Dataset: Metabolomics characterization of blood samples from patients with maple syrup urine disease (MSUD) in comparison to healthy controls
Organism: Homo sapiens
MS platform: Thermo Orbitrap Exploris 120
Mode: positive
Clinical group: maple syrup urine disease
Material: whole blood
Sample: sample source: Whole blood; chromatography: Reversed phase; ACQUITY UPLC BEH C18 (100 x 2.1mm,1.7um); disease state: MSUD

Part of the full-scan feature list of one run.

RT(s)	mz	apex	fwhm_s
99	188.071	2.0e6	1
99	462.191	8.6e6	2
99	434.196	6.3e6	2
99	293.098	4.6e6	4
99	518.217	2.4e6	2
99	265.118	2.2e6	2
99	236.168	1.9e6	2
100	202.078	2.1e6	19
100	532.232	1.6e6	2
100	361.139	4.5e6	3
100	186.112	1.9e6	3
100	204.105	1.1e7	3
100	212.092	2.2e6	3
101	321.133	4.3e6	3
101	299.149	3.2e6	3
101	514.192	1.7e6	3
101	165.076	1.9e6	3
102	403.233	2.2e6	11
102	235.092	1.8e6	10
103	261.127	4.2e6	3
103	296.070	2.1e6	3
103	254.059	7.0e6	3
103	251.103	3.2e6	3
106	315.134	3.4e6	7
109	424.342	9.6e6	3
109	427.267	1.8e6	7
110	228.196	2.8e6	4
110	400.342	1.5e7	3
110	110.020	1.3e7	4
111	112.018	2.6e6	27
111	113.964	1.7e6	18
112	426.358	2.1e7	3
112	110.020	1.5e7	3
112	98.512	9.0e6	11
112	163.112	1.8e6	4
113	428.373	9.8e6	3
113	331.248	2.2e6	6
113	353.230	2.1e6	3
114	158.154	3.5e6	5
116	432.238	2.6e7	5
116	867.372	2.9e6	4
116	548.819	2.7e6	6
116	846.443	1.7e6	4
116	387.193	3.2e6	4
116	415.212	3.1e7	5
116	286.144	2.3e7	5
116	110.020	1.6e7	5
117	548.318	4.0e6	6
118	460.269	4.7e7	6
118	453.168	2.2e7	6
118	437.194	8.4e6	7
118	98.512	8.0e6	2
118	473.265	4.4e6	7
118	524.371	3.7e6	16
119	312.159	1.7e6	4
119	380.256	2.0e6	4
120	195.102	1.8e6	4
121	89.507	3.8e6	13
121	98.512	9.1e6	2
121	154.990	3.1e6	19
122	89.507	4.5e6	4
122	110.522	1.7e6	17
122	110.020	1.8e7	5
122	369.352	2.3e6	14
122	98.512	9.3e6	4
122	111.020	6.3e6	24
123	182.985	5.7e6	15
123	141.959	1.8e6	13
123	124.087	2.9e6	10
123	110.020	1.8e7	4
123	502.293	5.9e6	4
123	544.340	4.1e6	4
124	74.096	5.9e6	7
124	184.986	2.3e6	5
125	520.340	1.2e7	4
125	102.128	4.6e6	9
125	542.322	2.0e6	4
126	74.096	6.0e6	2
126	102.128	4.8e6	1
126	306.264	1.6e6	4
127	101.071	1.8e6	7
127	74.096	5.9e6	2
127	102.128	5.2e6	1
127	399.251	3.3e6	4
128	102.128	5.4e6	1
130	74.097	5.9e6	2
131	101.071	1.7e6	5
131	102.128	5.8e6	3
132	74.096	6.2e6	3
132	81.045	2.8e6	18
132	80.050	2.4e6	6
133	102.128	5.8e6	1
133	102.128	5.7e6	2
134	124.087	3.1e6	3
134	88.112	1.6e6	12
134	682.364	4.4e6	4
135	654.332	2.9e6	3
136	496.340	1.3e7	15
136	124.087	3.0e6	2
136	518.322	2.4e6	18
136	576.332	2.0e6	3
136	101.071	1.9e6	5
137	74.096	6.9e6	5
137	102.128	6.6e6	4
137	80.050	3.1e6	5
137	88.112	1.6e6	9
138	522.356	2.4e6	15
140	110.020	5.6e6	4
140	182.985	3.0e6	5
140	111.020	2.0e6	5
140	98.512	2.6e6	4
140	74.096	7.1e6	5
140	102.128	6.6e6	5
140	144.982	4.9e6	29
140	512.416	4.8e6	5
140	556.442	3.1e6	5
141	468.390	4.0e6	5
141	424.363	2.9e6	5
141	380.337	2.2e6	5
141	124.087	3.3e6	5
141	146.980	2.3e6	85
142	101.071	2.0e6	29
142	102.128	7.0e6	2
144	102.128	6.4e6	1
145	74.096	7.0e6	4
146	124.087	3.3e6	3
147	570.458	2.0e6	5
147	74.096	7.5e6	2
147	80.050	3.9e6	14
147	124.087	3.4e6	2
148	782.570	6.0e6	29
148	526.432	3.5e6	5
148	804.552	2.0e6	11
148	438.379	7.6e6	5
148	482.405	6.3e6	5
148	394.353	4.8e6	5
148	443.334	2.1e6	5
148	102.128	7.0e6	1
148	202.078	1.8e6	69
148	350.327	1.6e6	6
149	256.264	4.5e6	5
149	74.096	7.7e6	4
150	102.128	6.7e6	1
150	102.128	7.0e6	2
152	74.096	7.3e6	1
153	81.045	4.0e6	11
153	144.982	3.3e6	5
154	74.096	7.4e6	1
156	144.982	3.4e6	7
156	74.096	7.8e6	2
156	408.368	2.3e6	6
156	452.395	1.6e6	7
157	81.045	3.4e6	3
157	124.087	3.3e6	2
157	88.112	1.8e6	5
157	74.096	8.2e6	2
157	102.128	7.6e6	2
158	81.045	3.6e6	4
160	124.087	3.4e6	2
160	88.112	1.8e6	14
161	102.128	7.5e6	2
161	780.552	5.2e6	9
161	804.552	1.5e6	6
162	74.096	8.4e6	3
162	102.128	7.8e6	3
162	80.050	3.8e6	5
163	102.128	7.4e6	1
164	74.097	8.0e6	1
164	74.096	8.4e6	2
164	81.045	3.4e6	4
165	758.570	1.3e7	55
166	74.096	9.0e6	3
166	81.045	3.3e6	2
166	536.166	2.0e6	9
167	74.096	8.8e6	1
167	124.087	3.6e6	7
167	81.045	3.4e6	3
168	81.045	3.2e6	2
169	74.096	9.1e6	5
170	102.128	7.8e6	7
170	81.045	3.3e6	3
171	784.586	2.2e6	59
173	124.087	3.5e6	1
173	102.128	8.1e6	4
173	144.982	3.0e6	19
173	74.096	9.3e6	3
173	81.045	3.4e6	4
173	80.050	3.3e6	2
175	74.096	8.9e6	1
175	102.128	7.8e6	5
175	74.096	9.4e6	1
175	81.045	3.4e6	3
176	81.045	3.2e6	1
177	74.096	9.1e6	2
178	81.045	3.1e6	1
179	81.045	3.5e6	2
179	74.096	8.8e6	1
180	102.128	7.6e6	2
181	80.050	2.7e6	2
181	74.096	9.8e6	3
182	102.128	8.1e6	3
182	80.050	2.4e6	1
183	74.096	9.5e6	3
183	144.982	3.1e6	4
183	74.097	9.5e6	1
184	88.112	1.7e6	1
185	144.982	3.5e6	3
185	74.096	1.0e7	4
185	124.087	3.9e6	4
185	81.045	3.5e6	2
185	102.128	8.5e6	1
185	80.050	2.6e6	2
187	102.128	9.1e6	3
188	338.342	1.1e7	5
188	101.071	1.6e6	15
189	74.096	1.0e7	2
189	124.087	3.7e6	3
189	81.045	3.5e6	6
189	88.112	1.8e6	6
189	102.128	8.8e6	2
190	80.050	2.5e6	1
191	80.050	2.5e6	1
191	74.096	1.0e7	2
191	144.982	3.2e6	1
191	80.050	2.7e6	1
191	88.112	1.8e6	1
192	102.128	8.2e6	1
192	124.087	3.6e6	2
192	81.045	3.1e6	1
192	80.050	2.6e6	2
193	74.096	9.6e6	2
193	102.128	8.8e6	2
193	124.087	3.7e6	4
193	144.982	3.0e6	6
193	101.071	1.6e6	3
194	102.128	7.8e6	1
194	74.097	9.5e6	1
194	81.045	3.3e6	2
195	74.096	9.6e6	3
195	101.071	1.6e6	2
198	88.112	1.7e6	2
198	81.045	4.0e6	5
198	124.087	3.8e6	1
198	101.071	1.6e6	2
199	74.096	9.4e6	3
199	81.045	2.8e6	1
199	101.071	2.0e6	1
199	88.112	1.6e6	1
200	102.128	8.9e6	1
200	80.050	2.7e6	3
200	74.096	1.3e7	1
200	124.087	4.2e6	3
201	74.097	1.4e7	1
201	101.071	2.9e6	1
201	88.112	1.8e6	9
202	74.096	1.7e7	2
203	74.096	1.8e7	2
203	102.128	1.3e7	1
203	124.087	4.6e6	2
203	101.071	3.4e6	2
203	144.982	3.0e6	1
203	202.078	1.7e6	3
203	74.097	1.6e7	1
203	101.071	3.6e6	3
203	81.045	3.2e6	3
204	102.128	1.2e7	1
204	81.045	3.3e6	2
205	102.128	1.2e7	1
205	144.982	3.6e6	1
205	102.128	1.0e7	1
205	124.087	4.1e6	1
205	202.078	1.6e6	2
207	144.982	4.9e6	4
207	130.159	1.9e6	87
207	171.186	1.7e6	5
207	124.087	4.7e6	4
207	226.951	2.7e6	2
207	80.050	2.4e6	2
207	90.977	1.6e6	3
207	101.071	3.8e6	2
208	130.159	1.8e6	6
208	171.186	1.6e6	1
208	101.071	3.7e6	1
209	80.050	2.3e6	2
209	202.078	1.7e6	4
210	74.096	7.7e6	1
210	124.087	5.1e6	4
210	81.045	3.7e6	3
210	90.977	2.2e6	4
210	74.096	8.8e6	3
211	226.951	4.2e6	4
211	171.186	1.7e6	2
211	247.167	2.8e6	12
211	101.071	3.1e6	2
211	171.186	1.6e6	3
212	124.087	4.4e6	5
212	101.071	2.8e6	2
212	74.096	8.4e6	2
212	90.977	2.1e6	2
214	74.096	5.1e6	3
214	226.951	4.7e6	5
217	758.570	3.9e7	2
217	524.371	2.7e7	1
217	782.570	1.3e7	2
217	80.050	1.2e7	1
217	784.586	7.4e6	2
217	701.560	6.5e6	1
217	546.353	6.1e6	1
217	675.544	5.5e6	1
217	806.570	4.7e6	2
217	756.554	2.7e6	1
217	482.361	2.4e6	1
217	740.523	2.4e6	1
217	830.552	2.3e6	1
217	788.543	2.2e6	1
217	764.523	2.0e6	1
217	84.286	1.9e6	1
217	766.540	1.9e6	2
217	118.086	1.9e6	1
217	790.559	1.8e6	1
217	774.565	1.8e6	1
217	742.540	1.8e6	1
217	810.601	1.7e6	2
217	716.523	1.7e6	1
217	732.555	1.7e6	1
217	466.329	1.6e6	1
217	508.376	1.6e6	1
217	496.340	1.8e7	1
217	780.552	9.6e6	2
217	454.293	5.5e6	1
217	518.322	5.3e6	1
217	480.309	5.0e6	1
217	482.324	3.7e6	1
217	522.356	3.4e6	1
217	804.552	2.8e6	3
217	502.292	1.9e6	1
217	202.078	1.8e6	60
217	145.170	3.3e6	1
218	112.018	4.9e6	1
218	110.020	4.0e6	1
218	223.988	1.9e6	4
218	102.034	8.0e6	1
218	81.521	8.7e6	1
218	73.532	2.0e6	1
218	95.044	1.9e6	1
218	110.020	2.7e7	2
218	99.512	1.8e7	1
218	184.986	1.6e7	2
218	131.534	1.1e7	2
218	89.507	9.3e6	2
218	90.507	9.0e6	2
218	111.522	8.3e6	2
218	182.985	7.4e6	2
218	100.510	7.0e6	2
218	82.537	6.7e6	2
218	113.017	4.9e6	2
218	91.505	3.3e6	2
218	112.520	3.0e6	2
218	141.959	3.0e6	2
218	110.522	2.4e6	2
218	111.519	2.2e6	2
218	151.035	2.1e6	2
218	165.991	1.9e6	2
218	109.023	1.6e6	2
218	112.518	1.6e6	2
219	111.020	9.0e7	2
219	102.034	4.0e7	2
219	112.018	3.4e7	2
219	90.526	2.0e7	1
219	98.512	1.5e7	1
219	81.521	1.2e7	2
219	167.013	7.5e6	2
219	139.988	6.6e6	2
219	122.547	6.6e6	2
219	125.986	5.8e6	2
219	154.990	5.1e6	3
219	207.017	5.1e6	2
219	132.531	4.3e6	2
219	102.536	3.5e6	2
219	113.964	2.7e6	3
219	143.997	1.9e6	2
219	115.964	1.8e6	2
219	99.531	2.4e6	2
219	90.526	2.0e7	3
219	98.512	1.2e7	2
219	109.522	3.5e6	3
219	98.014	2.4e6	3
220	110.020	1.3e7	4
221	90.526	7.0e6	2
223	102.034	9.7e6	2
223	90.526	5.6e6	1
224	102.034	8.0e6	2
224	90.526	5.2e6	2
224	98.512	4.6e6	2
224	112.018	4.3e6	3
225	111.020	1.0e7	3
225	90.526	4.8e6	1
226	98.512	4.1e6	5
228	111.020	7.7e6	3
228	346.009	4.7e6	27
